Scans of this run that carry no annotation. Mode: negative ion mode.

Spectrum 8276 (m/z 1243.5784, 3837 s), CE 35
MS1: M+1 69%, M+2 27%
{"masses": [719.448, 809.487, 851.437, 863.494, 871.597, 907.457, 923.419, 925.518, 949.443, 959.743, 967.525, 977.540, 995.583, 1009.334, 1013.575, 1031.479, 1037.570, 1051.348, 1055.531, 1093.445, 1183.373, 1201.479], "heights": [100, 140, 136, 182, 247, 205, 342, 128, 137, 93, 935, 150, 490, 419, 508, 118, 103, 117, 237, 361, 98, 999]}

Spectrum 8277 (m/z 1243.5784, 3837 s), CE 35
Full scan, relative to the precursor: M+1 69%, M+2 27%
{"masses": [851.334, 871.405, 907.377, 923.404, 924.399, 949.306, 967.423, 968.522, 995.436, 996.409, 1009.389, 1010.308, 1013.427, 1014.476, 1031.612, 1037.406, 1055.490, 1056.568, 1093.458, 1094.499, 1201.522, 1202.455], "heights": [122, 152, 120, 293, 146, 180, 999, 304, 314, 217, 492, 186, 352, 229, 121, 119, 302, 135, 333, 185, 548, 501]}

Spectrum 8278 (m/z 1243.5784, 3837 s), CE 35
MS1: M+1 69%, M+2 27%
{"masses": [864.362, 872.493, 924.500, 925.497, 950.311, 967.418, 968.477, 969.412, 978.614, 995.575, 996.620, 1010.396, 1011.376, 1013.788, 1014.603, 1032.524, 1056.415, 1094.437, 1095.554, 1202.014, 1202.641, 1203.614], "heights": [104, 160, 160, 134, 119, 240, 999, 225, 157, 108, 331, 432, 128, 122, 309, 140, 183, 313, 176, 240, 623, 231]}

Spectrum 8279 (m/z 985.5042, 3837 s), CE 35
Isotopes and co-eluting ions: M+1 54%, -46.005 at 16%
{"masses": [381.089, 499.408, 500.284, 569.364, 624.447, 777.641, 838.715, 879.408, 911.205, 923.603, 924.280, 925.687, 938.460, 939.377, 941.238, 943.459, 953.425, 965.830], "heights": [174, 999, 254, 597, 729, 370, 297, 653, 660, 758, 794, 618, 310, 187, 654, 641, 230, 287]}

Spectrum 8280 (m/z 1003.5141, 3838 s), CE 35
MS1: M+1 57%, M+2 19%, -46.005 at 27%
{"masses": [520.397, 788.845, 941.097, 941.907, 953.504, 967.519], "heights": [162, 287, 517, 219, 999, 303]}

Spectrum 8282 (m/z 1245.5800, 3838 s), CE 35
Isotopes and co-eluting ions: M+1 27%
{"masses": [864.445, 923.461, 924.510, 950.306, 960.439, 967.475, 968.462, 969.535, 996.438, 997.575, 1009.339, 1010.326, 1011.393, 1014.540, 1015.637, 1056.583, 1074.421, 1093.520, 1094.543, 1201.795, 1202.566, 1203.573], "heights": [142, 146, 238, 134, 135, 330, 999, 377, 423, 158, 150, 555, 168, 417, 146, 252, 119, 143, 359, 162, 702, 307]}

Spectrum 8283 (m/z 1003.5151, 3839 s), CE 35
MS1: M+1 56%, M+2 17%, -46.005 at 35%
{"masses": [878.703, 941.483, 953.656, 967.491], "heights": [419, 999, 932, 212]}

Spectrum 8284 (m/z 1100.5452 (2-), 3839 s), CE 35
{"masses": [501.423, 707.708, 777.832, 872.135, 941.616, 1040.326, 1041.586, 1082.473, 1822.363, 1913.822, 1935.884, 1971.941, 1975.775, 1986.473, 1997.242], "heights": [502, 297, 111, 111, 111, 610, 76, 999, 160, 112, 142, 211, 446, 370, 387]}

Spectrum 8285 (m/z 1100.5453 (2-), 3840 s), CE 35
{"masses": [707.232, 758.766, 935.361, 971.186, 986.367, 1079.481, 1676.329, 1951.799, 1964.212, 1969.820, 1973.104, 1974.258, 1975.942, 1988.051, 1991.198, 1992.089], "heights": [222, 372, 372, 214, 480, 316, 221, 262, 378, 694, 350, 381, 314, 427, 999, 272]}

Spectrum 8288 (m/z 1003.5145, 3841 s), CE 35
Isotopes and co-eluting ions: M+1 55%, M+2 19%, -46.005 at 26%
{"masses": [435.320, 777.456, 833.052, 885.453, 940.633, 958.434, 983.836, 985.562, 1001.643], "heights": [374, 402, 251, 390, 999, 223, 200, 83, 171]}

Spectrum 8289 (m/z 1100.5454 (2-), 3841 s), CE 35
{"masses": [554.320, 863.652, 957.118, 1952.564, 1956.566, 1997.731], "heights": [36, 33, 47, 999, 64, 32]}

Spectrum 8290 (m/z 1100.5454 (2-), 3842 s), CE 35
{"masses": [678.768, 986.405, 994.320, 1054.801, 1082.905, 1900.707, 1908.252, 1920.752, 1963.737, 1977.413, 1998.827], "heights": [999, 197, 316, 399, 747, 217, 220, 291, 199, 369, 91]}

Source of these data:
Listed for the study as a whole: food metagenome, blank sample
Instrument: LTQ-FT (Thermo Fisher Scientific)
Sample: organism: food metagenome; food: Tofu
Title: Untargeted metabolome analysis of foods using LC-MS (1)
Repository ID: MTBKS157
